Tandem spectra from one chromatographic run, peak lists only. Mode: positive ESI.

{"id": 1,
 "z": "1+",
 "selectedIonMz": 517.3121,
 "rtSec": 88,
 "Mz": [197.149, 211.194, 269.145, 300.211, 311.215, 329.242, 387.185, 419.016, 429.220, 440.219, 441.279, 443.218, 457.199, 459.306, 482.329, 499.283, 500.243, 508.836],
 "height": [15, 14, 21, 17, 20, 26, 43, 26, 23, 17, 17, 23, 27, 29, 35, 98, 100, 14]}

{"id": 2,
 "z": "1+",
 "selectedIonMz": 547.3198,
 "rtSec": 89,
 "Mz": [283.179, 289.106, 291.237, 343.172, 357.288, 374.265, 417.254, 427.285, 449.130, 459.361, 487.334, 489.192, 501.300, 503.370, 511.427, 512.331, 529.283, 530.312],
 "height": [7, 7, 7, 7, 8, 7, 38, 7, 19, 16, 26, 17, 7, 11, 8, 20, 100, 49]}

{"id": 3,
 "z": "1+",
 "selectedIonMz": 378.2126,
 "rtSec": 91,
 "Mz": [85.022, 99.117, 101.092, 113.126, 115.154, 137.106, 141.133, 157.145, 159.171, 179.152, 213.253, 231.125, 248.233, 318.337, 327.325, 343.157, 360.280, 361.270],
 "height": [14, 48, 31, 24, 43, 12, 33, 66, 15, 12, 10, 10, 36, 14, 16, 19, 50, 100]}

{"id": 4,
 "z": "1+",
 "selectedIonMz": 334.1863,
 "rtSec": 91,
 "Mz": [99.123, 101.132, 109.082, 113.142, 115.157, 122.968, 131.085, 141.114, 149.121, 157.095, 167.082, 168.997, 171.056, 215.223, 257.251, 271.191, 316.335, 317.188],
 "height": [15, 29, 13, 24, 19, 14, 9, 9, 17, 18, 23, 20, 23, 11, 8, 13, 47, 100]}

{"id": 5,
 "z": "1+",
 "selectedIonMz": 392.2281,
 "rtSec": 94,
 "Mz": [97.126, 99.090, 101.060, 111.131, 113.015, 115.058, 123.068, 127.145, 141.151, 157.104, 171.162, 262.280, 329.233, 341.284, 356.376, 357.278, 374.278, 375.166],
 "height": [16, 22, 12, 10, 22, 10, 9, 8, 11, 23, 11, 9, 12, 12, 10, 32, 55, 100]}

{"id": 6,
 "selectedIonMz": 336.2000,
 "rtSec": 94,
 "Mz": [97.065, 99.043, 121.091, 121.098, 138.091, 164.107, 204.138, 222.148, 258.104, 318.208],
 "height": [51, 34, 25, 20, 25, 38, 33, 55, 20, 100]}

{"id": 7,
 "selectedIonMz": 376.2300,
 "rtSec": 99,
 "Mz": [97.076, 99.042, 109.141, 111.134, 113.032, 115.048, 123.093, 125.149, 141.054, 157.015, 169.078, 299.210, 313.178, 316.131, 331.301, 341.114, 358.439, 359.175],
 "height": [11, 32, 5, 6, 8, 6, 8, 5, 5, 44, 7, 8, 7, 5, 5, 38, 25, 100]}

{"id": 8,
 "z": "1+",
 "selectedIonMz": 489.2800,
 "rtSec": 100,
 "Mz": [299.305, 329.261, 357.187, 359.174, 369.187, 391.136, 401.266, 415.398, 427.441, 429.356, 431.119, 444.166, 445.246, 453.459, 454.247, 471.319, 472.291, 480.895],
 "height": [6, 6, 8, 16, 13, 6, 16, 12, 8, 12, 12, 6, 13, 12, 23, 100, 77, 54]}

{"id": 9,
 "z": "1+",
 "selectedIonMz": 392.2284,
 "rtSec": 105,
 "Mz": [99.131, 101.052, 111.137, 113.023, 115.115, 123.067, 127.129, 131.076, 139.090, 149.066, 153.147, 157.094, 169.152, 171.134, 262.245, 357.221, 374.245, 375.168],
 "height": [22, 7, 10, 16, 11, 11, 8, 6, 8, 7, 8, 24, 6, 7, 6, 26, 63, 100]}

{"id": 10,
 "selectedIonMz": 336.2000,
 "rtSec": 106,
 "Mz": [115.125, 123.135, 131.110, 164.216, 204.143, 222.185, 251.197, 276.075, 277.183, 278.256, 285.142, 290.216, 291.257, 294.342, 300.329, 301.204, 318.245, 319.176],
 "height": [11, 8, 6, 7, 5, 7, 5, 7, 5, 9, 6, 10, 6, 7, 8, 6, 100, 43]}

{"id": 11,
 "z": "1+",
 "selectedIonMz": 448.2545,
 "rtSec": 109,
 "Mz": [97.076, 99.041, 109.058, 111.143, 113.064, 115.065, 123.075, 137.116, 157.182, 169.067, 204.091, 318.245, 371.231, 381.221, 403.251, 413.200, 430.472, 431.234],
 "height": [11, 13, 12, 10, 11, 19, 15, 9, 12, 27, 11, 42, 16, 9, 10, 33, 38, 100]}

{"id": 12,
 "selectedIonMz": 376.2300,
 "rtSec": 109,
 "Mz": [97.092, 99.043, 111.062, 113.084, 125.047, 127.058, 141.160, 157.086, 169.076, 246.217, 299.121, 301.149, 313.302, 316.284, 331.214, 341.077, 358.353, 359.205],
 "height": [14, 35, 4, 9, 4, 6, 6, 45, 8, 4, 7, 7, 5, 5, 5, 42, 30, 100]}

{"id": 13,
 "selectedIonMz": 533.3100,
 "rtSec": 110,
 "Mz": [133.086, 255.117, 288.910, 300.909, 304.905, 317.912, 322.915, 347.923, 415.858, 431.854, 433.865, 473.878, 474.871, 492.884, 533.318],
 "height": [4, 3, 9, 7, 10, 6, 11, 24, 13, 5, 4, 7, 100, 20, 4]}

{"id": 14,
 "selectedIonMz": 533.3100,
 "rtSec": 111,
 "Mz": [360.246, 403.214, 416.023, 433.292, 434.995, 445.319, 457.249, 473.223, 473.868, 475.078, 487.164, 489.209, 498.345, 515.252, 516.256, 524.781, 525.393, 527.654],
 "height": [10, 47, 10, 10, 21, 14, 20, 40, 21, 45, 16, 13, 26, 100, 76, 57, 13, 17]}

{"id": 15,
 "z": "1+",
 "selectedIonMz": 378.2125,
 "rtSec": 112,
 "Mz": [95.111, 97.046, 99.040, 101.069, 111.073, 113.102, 115.045, 123.048, 141.130, 142.060, 157.108, 248.207, 318.019, 342.373, 343.202, 360.277, 361.249, 378.210],
 "height": [12, 32, 41, 21, 17, 23, 29, 19, 24, 14, 37, 38, 14, 12, 16, 38, 45, 100]}

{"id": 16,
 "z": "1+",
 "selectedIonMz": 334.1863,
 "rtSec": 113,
 "Mz": [97.127, 99.125, 101.122, 109.118, 110.996, 113.125, 139.133, 149.147, 157.059, 167.144, 171.097, 187.198, 215.158, 257.253, 274.304, 299.210, 316.299, 317.235],
 "height": [21, 21, 26, 15, 19, 17, 14, 14, 17, 13, 32, 8, 10, 8, 8, 23, 45, 100]}

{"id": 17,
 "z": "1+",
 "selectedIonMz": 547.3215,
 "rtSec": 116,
 "Mz": [303.217, 345.102, 347.283, 357.220, 417.298, 449.068, 459.308, 471.360, 487.300, 489.379, 501.386, 503.388, 512.350, 528.563, 529.325, 530.258, 536.378, 547.327],
 "height": [5, 5, 5, 5, 23, 8, 11, 5, 11, 9, 6, 8, 14, 14, 43, 42, 5, 100]}

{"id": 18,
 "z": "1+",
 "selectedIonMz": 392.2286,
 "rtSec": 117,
 "Mz": [97.047, 99.079, 109.106, 113.024, 115.050, 123.165, 127.116, 137.069, 149.070, 157.132, 169.081, 171.122, 243.254, 329.251, 341.131, 357.161, 374.335, 375.182],
 "height": [21, 21, 9, 24, 15, 10, 7, 11, 7, 24, 7, 8, 6, 11, 8, 33, 51, 100]}

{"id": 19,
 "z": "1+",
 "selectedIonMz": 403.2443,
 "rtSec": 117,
 "Mz": [149.161, 255.149, 271.197, 283.240, 284.346, 315.265, 329.107, 341.341, 343.251, 345.323, 357.171, 358.369, 359.145, 367.387, 368.277, 384.350, 385.302, 386.255],
 "height": [7, 10, 12, 20, 9, 9, 22, 9, 28, 7, 14, 9, 8, 8, 7, 9, 100, 68]}

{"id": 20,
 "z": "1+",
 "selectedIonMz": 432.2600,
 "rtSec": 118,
 "Mz": [99.113, 111.147, 113.121, 123.067, 125.024, 157.051, 171.186, 302.234, 355.282, 369.083, 381.325, 397.279, 414.504, 415.259, 415.937],
 "height": [5, 4, 6, 4, 3, 3, 5, 4, 5, 4, 3, 10, 13, 100, 4]}

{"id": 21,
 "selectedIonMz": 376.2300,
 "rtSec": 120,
 "Mz": [97.103, 99.084, 111.084, 113.085, 115.124, 123.066, 125.138, 141.165, 157.059, 169.122, 229.154, 299.215, 301.208, 316.219, 331.269, 341.223, 358.191, 359.169],
 "height": [8, 26, 5, 8, 5, 7, 4, 5, 40, 7, 4, 6, 5, 4, 4, 33, 18, 100]}

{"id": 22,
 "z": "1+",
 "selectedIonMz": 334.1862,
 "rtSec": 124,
 "Mz": [97.050, 109.053, 111.109, 113.094, 115.060, 123.065, 124.926, 131.135, 149.091, 157.110, 169.039, 171.095, 215.158, 257.130, 274.253, 299.219, 316.112, 317.122],
 "height": [27, 16, 14, 16, 9, 11, 7, 8, 21, 11, 35, 17, 9, 7, 8, 15, 42, 100]}

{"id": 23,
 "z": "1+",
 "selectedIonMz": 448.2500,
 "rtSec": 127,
 "Mz": [97.053, 99.036, 109.087, 111.084, 113.105, 115.030, 122.979, 141.091, 157.019, 169.069, 187.174, 204.166, 318.194, 371.165, 385.123, 413.218, 430.340, 431.194],
 "height": [16, 13, 12, 11, 13, 16, 14, 10, 13, 26, 8, 12, 32, 15, 9, 32, 25, 100]}

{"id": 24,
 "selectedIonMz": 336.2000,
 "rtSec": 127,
 "Mz": [97.065, 99.044, 123.081, 131.071, 164.107, 210.047, 222.149, 248.145, 257.026, 318.162, 318.208],
 "height": [100, 39, 46, 59, 68, 33, 49, 31, 32, 46, 80]}

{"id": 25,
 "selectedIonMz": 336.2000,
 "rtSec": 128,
 "Mz": [97.099, 99.095, 111.111, 115.106, 123.017, 191.100, 206.205, 222.101, 248.159, 273.194, 276.218, 278.127, 290.159, 300.371, 301.237, 308.239, 318.194, 319.087],
 "height": [11, 13, 6, 13, 16, 6, 6, 14, 14, 8, 16, 11, 11, 11, 15, 6, 100, 37]}

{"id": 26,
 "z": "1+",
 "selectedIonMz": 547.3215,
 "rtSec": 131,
 "Mz": [359.165, 417.229, 427.293, 443.326, 449.059, 459.220, 470.415, 471.364, 487.270, 489.120, 501.277, 503.413, 511.350, 512.317, 528.661, 529.419, 530.293, 538.750],
 "height": [11, 62, 14, 11, 25, 16, 12, 13, 32, 26, 14, 17, 11, 39, 31, 100, 85, 24]}

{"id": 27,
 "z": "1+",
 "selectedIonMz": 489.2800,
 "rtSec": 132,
 "Mz": [297.297, 321.135, 357.251, 359.201, 369.220, 385.264, 391.194, 401.126, 412.356, 426.426, 429.262, 431.223, 443.325, 453.278, 454.330, 471.253, 472.338, 480.833],
 "height": [8, 8, 8, 15, 11, 8, 14, 8, 8, 9, 21, 14, 10, 9, 20, 92, 78, 100]}

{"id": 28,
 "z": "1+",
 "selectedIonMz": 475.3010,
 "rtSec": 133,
 "Mz": [111.095, 113.126, 123.128, 157.076, 181.148, 346.191, 399.292, 401.307, 413.236, 416.340, 423.286, 425.326, 431.327, 441.208, 457.472, 458.469, 459.262, 467.173],
 "height": [4, 9, 9, 6, 5, 12, 9, 4, 4, 4, 3, 6, 5, 21, 6, 20, 100, 4]}

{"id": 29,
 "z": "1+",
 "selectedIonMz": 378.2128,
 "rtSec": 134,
 "Mz": [97.104, 99.130, 101.082, 109.089, 111.144, 113.031, 115.042, 123.104, 137.118, 141.134, 155.089, 157.093, 159.095, 231.028, 248.144, 343.249, 360.166, 361.196],
 "height": [21, 47, 21, 12, 27, 32, 40, 23, 20, 27, 12, 36, 10, 19, 23, 15, 74, 100]}

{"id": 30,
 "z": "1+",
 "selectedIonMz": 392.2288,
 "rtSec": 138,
 "Mz": [97.092, 99.069, 101.124, 111.090, 113.089, 115.128, 123.083, 157.022, 262.223, 329.237, 332.269, 337.007, 347.266, 356.264, 357.198, 360.091, 374.409, 375.184],
 "height": [14, 20, 10, 11, 23, 14, 9, 25, 8, 23, 8, 17, 13, 10, 42, 11, 70, 100]}

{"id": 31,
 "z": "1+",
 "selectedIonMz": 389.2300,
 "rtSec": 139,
 "Mz": [123.080, 132.156, 141.034, 183.063, 210.112, 219.949, 225.816, 280.048, 327.728, 361.176, 371.158, 371.279, 372.234, 374.146, 376.719, 389.228],
 "height": [12, 8, 8, 10, 30, 8, 7, 8, 9, 100, 11, 14, 9, 30, 10, 59]}

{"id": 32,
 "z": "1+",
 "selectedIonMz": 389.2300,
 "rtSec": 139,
 "Mz": [137.133, 255.173, 259.191, 325.264, 326.249, 329.244, 331.269, 343.203, 344.296, 347.269, 352.652, 353.319, 354.244, 357.141, 361.234, 371.185, 372.287, 373.121],
 "height": [4, 4, 4, 4, 5, 8, 4, 17, 6, 4, 4, 12, 13, 4, 10, 79, 100, 4]}

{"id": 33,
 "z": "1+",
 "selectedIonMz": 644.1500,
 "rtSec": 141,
 "Mz": [612.374, 626.116, 627.319],
 "height": [47, 72, 100]}

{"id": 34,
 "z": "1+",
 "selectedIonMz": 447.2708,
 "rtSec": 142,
 "Mz": [97.054, 99.030, 109.038, 113.143, 115.076, 125.068, 141.143, 157.163, 169.039, 171.193, 204.238, 318.244, 371.270, 381.252, 388.287, 413.244, 430.330, 431.214],
 "height": [9, 16, 10, 14, 12, 6, 6, 9, 28, 6, 8, 35, 10, 6, 7, 26, 35, 100]}

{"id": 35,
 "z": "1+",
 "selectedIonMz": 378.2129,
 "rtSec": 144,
 "Mz": [85.052, 97.073, 99.087, 101.131, 113.064, 115.152, 123.112, 139.110, 141.053, 142.184, 155.161, 157.100, 231.152, 248.179, 318.285, 343.166, 360.271, 361.165],
 "height": [13, 42, 100, 24, 58, 52, 20, 16, 35, 13, 23, 37, 15, 36, 15, 12, 98, 85]}

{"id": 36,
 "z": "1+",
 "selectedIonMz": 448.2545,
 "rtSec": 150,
 "Mz": [97.091, 99.060, 101.121, 109.132, 115.044, 123.130, 141.119, 157.038, 169.098, 187.217, 204.173, 318.263, 381.277, 397.257, 413.292, 429.368, 430.389, 431.242],
 "height": [15, 19, 10, 12, 17, 18, 15, 17, 32, 11, 13, 34, 14, 10, 25, 12, 41, 100]}

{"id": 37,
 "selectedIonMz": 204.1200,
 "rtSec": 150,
 "Mz": [60.064, 85.027, 144.996, 186.221, 187.152],
 "height": [22, 25, 100, 5, 12]}

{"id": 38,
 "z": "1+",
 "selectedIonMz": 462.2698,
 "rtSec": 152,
 "Mz": [99.060, 111.072, 113.063, 123.136, 157.055, 255.019, 349.186, 375.337, 385.322, 387.219, 395.231, 402.290, 403.252, 405.191, 427.320, 443.428, 444.335, 445.200],
 "height": [9, 7, 14, 8, 17, 10, 8, 9, 10, 9, 15, 12, 13, 8, 32, 16, 32, 100]}

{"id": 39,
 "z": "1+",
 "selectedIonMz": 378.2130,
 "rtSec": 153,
 "Mz": [97.131, 99.135, 101.060, 109.125, 111.126, 141.081, 157.095, 231.234, 248.108, 290.285, 296.052, 297.023, 311.259, 318.167, 320.308, 343.231, 360.304, 361.215],
 "height": [47, 59, 36, 13, 16, 16, 37, 17, 55, 25, 47, 12, 11, 18, 14, 19, 64, 100]}

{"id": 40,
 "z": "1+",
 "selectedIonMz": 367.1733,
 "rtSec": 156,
 "Mz": [121.062, 123.042, 137.058, 165.053, 179.068, 181.084, 193.084, 203.029, 203.065, 209.079, 237.110, 253.105, 265.141, 279.157, 285.071, 293.136, 307.151, 367.176],
 "height": [9, 38, 15, 6, 8, 6, 7, 20, 10, 6, 29, 10, 6, 6, 10, 7, 6, 100]}

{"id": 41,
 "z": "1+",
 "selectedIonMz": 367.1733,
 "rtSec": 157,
 "Mz": [123.064, 137.046, 179.085, 193.078, 195.075, 203.123, 237.099, 251.155, 253.095, 267.130, 279.107, 285.002, 293.114, 295.070, 307.111, 309.151, 349.250, 367.170],
 "height": [23, 18, 7, 7, 7, 7, 63, 7, 14, 9, 12, 37, 17, 7, 21, 9, 14, 100]}

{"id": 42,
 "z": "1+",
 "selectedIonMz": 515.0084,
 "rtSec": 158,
 "Mz": [104.992, 186.996, 268.917, 268.999],
 "height": [31, 100, 3, 48]}

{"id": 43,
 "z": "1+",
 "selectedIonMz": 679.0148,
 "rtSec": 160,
 "Mz": [104.992, 186.996, 268.918, 268.999, 350.919],
 "height": [10, 48, 5, 100, 9]}

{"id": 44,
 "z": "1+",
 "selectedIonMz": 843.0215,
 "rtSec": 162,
 "Mz": [515.017, 596.995, 678.115, 679.061, 761.042],
 "height": [15, 4, 9, 100, 47]}

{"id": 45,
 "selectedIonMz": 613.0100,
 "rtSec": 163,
 "Mz": [104.992, 120.966, 123.042, 128.954, 144.985, 186.995, 202.970, 203.029, 226.988, 241.004, 268.999, 284.890, 284.973, 285.071, 308.992, 366.892, 367.042, 390.996],
 "height": [8, 6, 9, 7, 6, 29, 30, 9, 100, 13, 63, 4, 40, 8, 5, 5, 8, 7]}

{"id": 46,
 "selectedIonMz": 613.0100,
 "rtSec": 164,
 "Mz": [253.170, 367.096, 449.010, 483.243, 514.928, 530.974, 553.454, 554.963, 568.976],
 "height": [3, 4, 22, 8, 3, 48, 8, 100, 43]}

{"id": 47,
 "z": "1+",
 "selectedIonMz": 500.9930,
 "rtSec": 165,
 "Mz": [104.992, 172.980, 173.019, 186.996, 254.983, 255.022, 268.916, 268.999],
 "height": [42, 13, 13, 100, 14, 6, 3, 27]}

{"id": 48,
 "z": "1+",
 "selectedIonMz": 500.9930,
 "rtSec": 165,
 "Mz": [255.107, 269.005, 337.037, 350.970, 418.944, 432.983],
 "height": [4, 3, 16, 7, 100, 44]}

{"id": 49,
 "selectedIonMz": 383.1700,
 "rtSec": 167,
 "Mz": [123.085, 137.128, 164.133, 179.143, 181.152, 195.106, 209.111, 219.180, 251.121, 253.103, 267.259, 281.198, 295.144, 301.115, 309.142, 323.207, 325.198, 365.229],
 "height": [38, 49, 16, 20, 14, 14, 17, 14, 24, 82, 15, 18, 60, 100, 29, 44, 16, 45]}

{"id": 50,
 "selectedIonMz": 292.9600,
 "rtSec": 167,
 "Mz": [128.954],
 "height": [100]}

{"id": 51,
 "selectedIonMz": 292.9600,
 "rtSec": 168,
 "Mz": [123.101, 128.915, 177.144, 179.167, 193.133, 205.132, 211.117, 233.095, 235.094, 247.196, 275.265],
 "height": [6, 100, 4, 5, 3, 12, 8, 18, 6, 4, 20]}

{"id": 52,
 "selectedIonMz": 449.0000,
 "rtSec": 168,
 "Mz": [104.992, 120.966, 123.042, 128.954, 186.996, 193.084, 202.970, 203.029, 235.095, 237.110, 277.141, 284.103, 284.973, 285.071, 285.108, 335.182, 349.202, 389.225],
 "height": [23, 56, 31, 54, 34, 12, 100, 17, 11, 13, 11, 15, 14, 62, 30, 22, 17, 19]}

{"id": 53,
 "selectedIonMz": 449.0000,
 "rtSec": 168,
 "Mz": [205.145, 263.109, 277.143, 284.039, 284.954, 291.238, 319.149, 335.161, 349.262, 361.220, 367.023, 375.243, 389.161, 390.987, 393.034, 405.107, 430.232, 431.250],
 "height": [6, 5, 6, 6, 100, 5, 10, 15, 13, 11, 89, 6, 25, 52, 6, 24, 6, 21]}

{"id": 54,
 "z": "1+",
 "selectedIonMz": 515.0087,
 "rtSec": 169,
 "Mz": [104.992, 186.996, 268.916, 268.999],
 "height": [32, 100, 6, 47]}

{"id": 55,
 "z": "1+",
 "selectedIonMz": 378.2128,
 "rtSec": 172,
 "Mz": [95.126, 97.133, 101.117, 111.114, 113.153, 115.132, 123.155, 142.177, 155.159, 157.082, 248.131, 295.882, 311.249, 318.255, 320.065, 343.280, 360.299, 361.176],
 "height": [25, 41, 27, 42, 34, 69, 58, 29, 23, 53, 31, 37, 25, 32, 20, 34, 100, 97]}

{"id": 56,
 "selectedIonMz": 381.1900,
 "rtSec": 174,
 "Mz": [123.116, 137.128, 179.084, 193.190, 195.184, 209.105, 223.181, 251.103, 263.212, 267.091, 281.172, 293.189, 307.197, 321.164, 323.217, 335.362, 345.289, 363.278],
 "height": [17, 13, 13, 31, 12, 39, 21, 34, 10, 40, 35, 42, 13, 54, 22, 18, 10, 100]}

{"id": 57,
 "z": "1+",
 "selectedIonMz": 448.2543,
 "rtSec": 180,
 "Mz": [97.102, 99.004, 109.014, 111.035, 113.049, 115.030, 123.041, 141.029, 157.054, 169.114, 204.144, 301.208, 318.212, 371.219, 413.168, 430.410, 431.235, 448.250],
 "height": [13, 20, 11, 8, 11, 14, 10, 12, 18, 34, 9, 10, 38, 22, 25, 40, 100, 52]}

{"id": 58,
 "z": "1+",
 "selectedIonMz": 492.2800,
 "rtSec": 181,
 "Mz": [113.138, 115.045, 123.083, 139.109, 141.166, 157.109, 362.273, 415.172, 425.339, 429.186, 431.529, 432.329, 441.270, 456.430, 457.235, 474.391, 475.337, 492.287],
 "height": [9, 7, 15, 8, 9, 13, 36, 6, 7, 8, 6, 19, 6, 6, 12, 51, 64, 100]}

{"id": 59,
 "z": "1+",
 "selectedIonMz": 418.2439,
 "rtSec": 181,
 "Mz": [97.097, 123.109, 169.099, 275.018, 279.183, 287.270, 289.043, 305.193, 321.162, 331.214, 342.184, 359.215, 361.258, 373.285, 383.227, 384.293, 401.221, 402.261],
 "height": [6, 8, 6, 14, 6, 7, 10, 6, 7, 13, 6, 29, 12, 12, 14, 14, 100, 64]}

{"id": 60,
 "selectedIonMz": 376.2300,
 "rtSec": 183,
 "Mz": [97.113, 99.011, 101.107, 109.040, 113.019, 115.072, 123.051, 141.048, 156.998, 169.085, 299.085, 301.129, 316.248, 317.109, 341.160, 358.391, 359.136, 376.235],
 "height": [10, 41, 6, 5, 8, 8, 7, 7, 55, 8, 8, 5, 7, 5, 36, 26, 100, 48]}

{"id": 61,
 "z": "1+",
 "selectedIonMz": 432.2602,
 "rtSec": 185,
 "Mz": [99.086, 113.023, 319.285, 320.842, 323.115, 335.154, 345.232, 355.149, 356.303, 372.689, 373.330, 375.269, 387.290, 389.406, 397.266, 398.303, 415.266, 416.235],
 "height": [8, 5, 6, 8, 6, 6, 10, 5, 5, 5, 21, 12, 9, 6, 16, 12, 92, 100]}

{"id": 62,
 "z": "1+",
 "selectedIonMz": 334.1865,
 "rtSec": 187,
 "Mz": [99.138, 101.091, 111.115, 113.099, 115.136, 125.111, 141.106, 149.106, 155.037, 156.981, 167.115, 169.134, 171.066, 215.256, 274.287, 299.107, 316.157, 317.146],
 "height": [14, 21, 7, 17, 17, 8, 11, 13, 10, 13, 15, 20, 20, 9, 13, 17, 62, 100]}

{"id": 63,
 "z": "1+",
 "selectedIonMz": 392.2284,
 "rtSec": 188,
 "Mz": [99.048, 113.076, 115.154, 141.039, 149.094, 157.090, 203.081, 204.070, 262.189, 329.212, 332.077, 337.040, 341.282, 347.242, 356.343, 357.209, 374.311, 375.196],
 "height": [29, 25, 18, 13, 9, 15, 10, 25, 12, 12, 13, 65, 10, 9, 11, 34, 64, 100]}

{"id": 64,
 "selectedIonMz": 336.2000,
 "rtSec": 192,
 "Mz": [97.136, 99.100, 113.128, 121.164, 127.141, 131.134, 222.263, 248.190, 276.216, 277.154, 278.139, 290.323, 292.081, 300.248, 301.187, 308.303, 318.208, 319.136],
 "height": [11, 5, 5, 8, 6, 6, 16, 13, 15, 41, 13, 8, 7, 12, 18, 7, 100, 45]}

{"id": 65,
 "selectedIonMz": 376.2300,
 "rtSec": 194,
 "Mz": [97.119, 99.067, 115.133, 123.081, 125.077, 141.049, 157.068, 169.103, 246.187, 299.178, 301.098, 313.301, 316.375, 325.291, 331.307, 341.295, 357.294, 359.222],
 "height": [12, 34, 10, 7, 5, 7, 52, 6, 5, 8, 6, 5, 7, 5, 6, 40, 4, 100]}

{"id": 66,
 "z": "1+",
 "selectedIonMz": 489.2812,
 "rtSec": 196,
 "Mz": [255.139, 298.969, 357.180, 359.226, 385.169, 389.157, 391.047, 401.321, 412.222, 429.319, 431.261, 443.354, 445.208, 453.338, 454.270, 471.233, 472.239, 480.765],
 "height": [6, 6, 8, 12, 6, 9, 7, 14, 6, 16, 8, 15, 7, 9, 18, 100, 62, 72]}

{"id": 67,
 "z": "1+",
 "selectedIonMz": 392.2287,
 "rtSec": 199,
 "Mz": [97.093, 99.124, 111.106, 113.083, 115.023, 141.092, 157.118, 169.164, 171.086, 262.224, 329.303, 332.228, 341.320, 348.221, 356.278, 357.201, 374.330, 375.207],
 "height": [23, 27, 9, 30, 16, 8, 23, 8, 7, 16, 8, 16, 9, 8, 8, 37, 69, 100]}

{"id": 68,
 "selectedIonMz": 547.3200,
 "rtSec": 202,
 "Mz": [269.216, 359.229, 417.287, 447.336, 449.172, 459.356, 473.434, 487.319, 489.350, 502.675, 503.358, 511.289, 512.311, 528.737, 529.397, 530.270, 538.889, 547.328],
 "height": [4, 4, 16, 5, 7, 6, 4, 16, 8, 4, 4, 5, 10, 12, 57, 31, 5, 100]}

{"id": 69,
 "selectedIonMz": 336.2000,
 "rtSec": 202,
 "Mz": [95.085, 97.065, 106.120, 115.077, 116.912, 123.081, 137.095, 138.091, 189.855, 248.209, 309.884, 318.210],
 "height": [70, 79, 38, 71, 42, 68, 48, 79, 41, 55, 44, 100]}

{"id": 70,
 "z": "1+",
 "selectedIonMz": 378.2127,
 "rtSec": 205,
 "Mz": [95.081, 97.032, 99.084, 101.092, 109.111, 111.096, 113.104, 115.083, 123.104, 141.121, 142.186, 157.103, 171.117, 248.043, 318.223, 360.196, 361.088, 378.212],
 "height": [9, 22, 37, 16, 12, 12, 19, 24, 14, 19, 9, 25, 10, 14, 9, 46, 47, 100]}

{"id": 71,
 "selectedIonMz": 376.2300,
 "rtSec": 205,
 "Mz": [99.075, 101.071, 111.099, 113.059, 115.094, 139.165, 141.064, 157.067, 169.202, 215.182, 246.223, 299.242, 313.268, 331.293, 338.254, 341.219, 358.308, 359.209],
 "height": [33, 4, 4, 9, 5, 4, 5, 54, 6, 4, 5, 6, 4, 7, 5, 34, 25, 100]}

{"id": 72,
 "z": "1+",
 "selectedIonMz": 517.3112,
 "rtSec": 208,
 "Mz": [123.133, 255.197, 269.143, 300.229, 313.232, 327.294, 385.305, 387.274, 419.169, 429.166, 440.478, 443.293, 457.165, 459.308, 482.300, 499.347, 500.299, 508.718],
 "height": [13, 18, 15, 14, 15, 14, 21, 42, 27, 16, 12, 16, 40, 26, 34, 100, 91, 16]}

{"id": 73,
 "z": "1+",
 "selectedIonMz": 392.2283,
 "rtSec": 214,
 "Mz": [97.074, 109.045, 113.067, 115.120, 123.093, 157.074, 169.083, 171.189, 185.051, 315.266, 329.161, 332.282, 337.085, 341.195, 347.270, 357.253, 374.187, 375.176],
 "height": [18, 9, 18, 15, 9, 20, 7, 7, 8, 8, 11, 8, 6, 7, 8, 32, 65, 100]}

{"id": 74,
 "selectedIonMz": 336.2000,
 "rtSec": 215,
 "Mz": [91.049, 97.064, 111.150, 123.081, 131.070, 138.092, 164.108, 218.160, 301.256, 308.147, 318.208, 318.242, 333.177],
 "height": [40, 57, 47, 78, 50, 56, 62, 50, 45, 51, 100, 60, 45]}

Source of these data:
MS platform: LTQ Velos ETD
Run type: pooled QC
Method: LC-MS/MS lipidomics positive mode
Dataset: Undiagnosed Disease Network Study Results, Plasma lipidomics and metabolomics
